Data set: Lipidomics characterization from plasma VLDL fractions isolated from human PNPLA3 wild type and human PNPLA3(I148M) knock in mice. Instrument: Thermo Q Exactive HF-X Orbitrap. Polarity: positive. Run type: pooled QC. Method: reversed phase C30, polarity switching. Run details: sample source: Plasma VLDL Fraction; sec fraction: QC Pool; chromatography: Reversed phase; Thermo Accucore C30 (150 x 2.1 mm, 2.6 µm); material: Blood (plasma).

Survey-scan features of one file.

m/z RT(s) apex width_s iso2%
793.5582 754 6.2e5 8 -
872.5388 754 6.1e5 7 -
820.5247 754 5.8e5 6 -
940.5264 754 5.2e5 8 -
430.3796 754 4.7e5 8 -
791.6893 754 4.3e5 13 -
331.1719 754 4.0e5 9 -
747.6644 754 3.6e5 7 -
536.5235 754 3.5e5 12 -
431.3842 754 2.8e5 11 -
805.0531 755 5.7e5 5 -
802.0436 755 4.3e5 5 -
336.3105 755 3.5e5 32 -
300.2015 755 3.5e5 52 -
700.5725 755 3.5e5 6 -
740.5758 755 3.5e5 18 -
578.5704 755 3.4e5 26 -
354.3363 755 3.2e5 17 -
275.1230 755 2.9e5 12 -
420.3313 755 2.5e5 9 -
826.6065 755 2.2e5 5 -
1564.1312 756 8.7e5 7 60
866.5217 756 3.9e5 12 -
443.3339 756 3.2e5 20 -
211.0966 756 2.7e5 11 -
423.3448 756 2.6e5 7 -
409.3117 756 2.2e5 9 -
213.1596 757 4.6e5 25 -
760.2213 757 3.4e5 20 -
241.1657 757 2.9e5 7 -
202.3981 757 2.8e5 8 -
350.2981 757 2.5e5 15 -
267.2180 757 2.5e5 7 -
364.3417 758 2.6e5 10 -
254.1242 758 2.4e5 8 -
240.1450 758 2.3e5 17 -
229.1989 758 2.2e5 9 -
323.1448 758 2.1e5 12 -
215.1502 759 4.8e5 301 -
761.6751 759 4.6e5 4 -
236.1867 759 4.2e5 76 -
731.6653 759 3.2e5 9 -
202.1474 759 3.2e5 12 -
221.1395 759 3.1e5 10 -
230.1238 759 3.1e5 20 -
207.1601 759 2.8e5 22 -
237.1339 759 2.6e5 6 -
437.3604 759 2.4e5 5 -
202.1420 760 6.0e5 12 -
202.3928 760 3.0e5 10 -
241.2022 760 2.7e5 5 -
235.1548 760 2.4e5 5 -
243.1088 760 2.2e5 17 -
276.1190 760 3.2e5 12 -
798.7198 760 3.0e5 6 -
277.1407 760 2.5e5 7 -
231.0933 762 3.3e5 24 -
338.1076 762 2.2e5 8 -
215.0791 762 2.1e5 7 -
259.1401 762 2.2e5 5 -
399.3076 763 4.0e5 22 -
466.4043 763 3.2e5 7 -
536.5040 763 2.7e5 8 -
411.3507 763 2.6e5 8 -
255.0852 763 2.5e5 8 -
265.0031 763 2.3e5 19 -
246.1276 764 4.2e5 31 -
651.5666 765 8.6e5 21 -
761.6862 765 5.1e5 5 -
759.2208 766 5.1e5 12 -
716.5532 766 2.9e5 30 -
758.3958 767 6.9e5 8 -
1149.3442 767 6.8e5 5 -
1159.8339 768 1.1e6 7 -
1148.8419 768 1.0e6 5 -
224.8488 768 9.4e5 11 -
1538.1126 768 8.9e5 6 92
802.6051 768 7.8e5 7 -
758.9501 768 1.2e6 10 -
760.6064 768 1.2e6 6 -
842.5230 768 8.6e5 9 -
916.5272 768 8.6e5 11 -
399.2629 768 5.8e5 9 -
843.6339 768 4.6e5 8 -
456.7903 768 4.6e5 7 -
209.1535 768 3.4e5 20 -
333.1878 768 3.4e5 23 -
398.7614 769 7.0e5 9 -
896.6096 769 5.1e5 6 -
1156.3218 769 3.4e5 5 -
848.5392 770 1.2e6 10 -
706.5939 770 6.9e5 14 -
1159.3328 770 5.8e5 5 -
761.6853 771 4.6e5 7 -
466.4046 771 4.4e5 29 -
667.6614 771 4.3e5 8 -
659.5131 771 3.9e5 44 -
331.1722 771 3.9e5 18 -
270.2422 771 3.3e5 12 -
1422.0228 772 4.6e5 5 -
257.1240 772 3.5e5 19 -
359.1670 772 3.4e5 11 -
230.2476 772 3.3e5 10 -
241.1657 772 3.3e5 18 -
226.1910 772 3.0e5 18 -
725.6877 773 4.8e5 13 -
910.5121 773 4.6e5 5 -
474.3899 773 4.6e5 8 -
770.6900 774 5.8e5 12 -
743.6773 774 5.6e5 11 -
666.4634 774 5.6e5 17 -
839.5977 774 4.4e5 9 -
336.3105 774 3.2e5 18 -
232.1120 774 2.9e5 12 -
223.0696 774 2.6e5 12 -
607.3911 775 6.6e5 25 -
722.5896 775 6.0e5 64 -
721.6213 775 5.9e5 18 -
699.6396 775 5.2e5 8 -
659.6035 775 4.1e5 19 -
243.1562 775 3.0e5 13 -
815.7171 775 2.8e5 8 -
709.6912 775 2.3e5 13 -
733.5070 776 8.0e5 14 -
705.6387 776 7.3e5 48 -
362.1508 776 4.3e5 20 -
304.2490 776 3.5e5 14 -
785.6769 776 3.4e5 8 -
227.1865 776 2.3e5 11 -
776.5471 777 9.0e5 14 -
701.4101 777 8.7e5 17 -
725.5203 777 6.9e5 17 -
277.2383 777 3.3e5 16 -
351.3298 777 2.6e5 15 -
223.1916 777 2.5e5 14 -
253.2021 777 2.5e5 13 -
310.2349 777 2.4e5 17 -
364.3418 777 2.2e5 16 -
267.1567 777 2.1e5 13 -
722.5045 777 5.2e5 14 -
744.6732 777 5.2e5 18 -
1370.0524 777 4.3e5 11 -
784.5008 777 3.8e5 5 -
240.1146 777 3.5e5 15 -
261.1311 777 3.3e5 14 -
272.1546 777 3.0e5 13 -
601.4715 777 2.9e5 15 -
799.4788 777 2.9e5 11 -
551.2409 777 2.8e5 8 -
736.5072 778 7.4e5 15 -
734.5102 778 5.4e5 19 -
722.5301 778 4.6e5 11 -
221.1396 778 4.0e5 18 -
765.5365 778 3.9e5 13 -
475.4626 778 3.4e5 16 -
205.1294 778 3.4e5 15 -
227.1752 778 2.9e5 16 -
285.1670 778 2.7e5 15 -
425.3663 778 2.5e5 10 -
215.0789 778 2.5e5 12 -
214.1297 778 2.5e5 13 -
1347.8829 779 8.8e5 11 46
792.5435 779 6.0e5 16 -
564.5351 779 5.2e5 23 -
736.5423 779 4.5e5 13 -
367.3244 779 4.1e5 20 -
833.5712 779 4.0e5 11 -
730.6836 779 3.8e5 6 -
276.1189 779 3.7e5 17 -
1070.7566 779 3.1e5 10 -
210.1794 779 2.6e5 9 -
309.2032 779 2.2e5 10 -
721.5076 780 8.6e5 16 -
355.2816 780 5.4e5 19 -
213.0868 780 2.7e5 20 -
276.1065 780 2.2e5 10 -
323.2983 781 3.0e5 12 -
288.9217 781 2.2e5 10 -
217.1045 782 1.1e6 17 -
227.1501 782 4.4e5 21 -
819.5546 782 3.9e5 14 -
207.1239 782 3.2e5 21 -
341.2660 782 2.9e5 14 -
235.1548 782 2.4e5 7 -
215.1253 783 5.5e5 16 -
328.2535 783 3.5e5 15 -
531.5252 783 2.4e5 8 -
267.2178 783 2.2e5 14 -
209.1012 784 4.9e5 17 -
760.2216 784 2.6e5 10 -
333.1880 784 2.5e5 11 -
846.6008 784 2.3e5 6 -
833.5910 784 4.6e5 7 -
793.5451 784 2.8e5 12 -
816.5913 784 2.6e5 7 -
254.0940 785 3.5e5 10 -
253.1272 785 3.3e5 13 -
333.2997 785 3.0e5 13 -
213.1096 785 2.5e5 11 -
307.0315 785 2.5e5 6 -
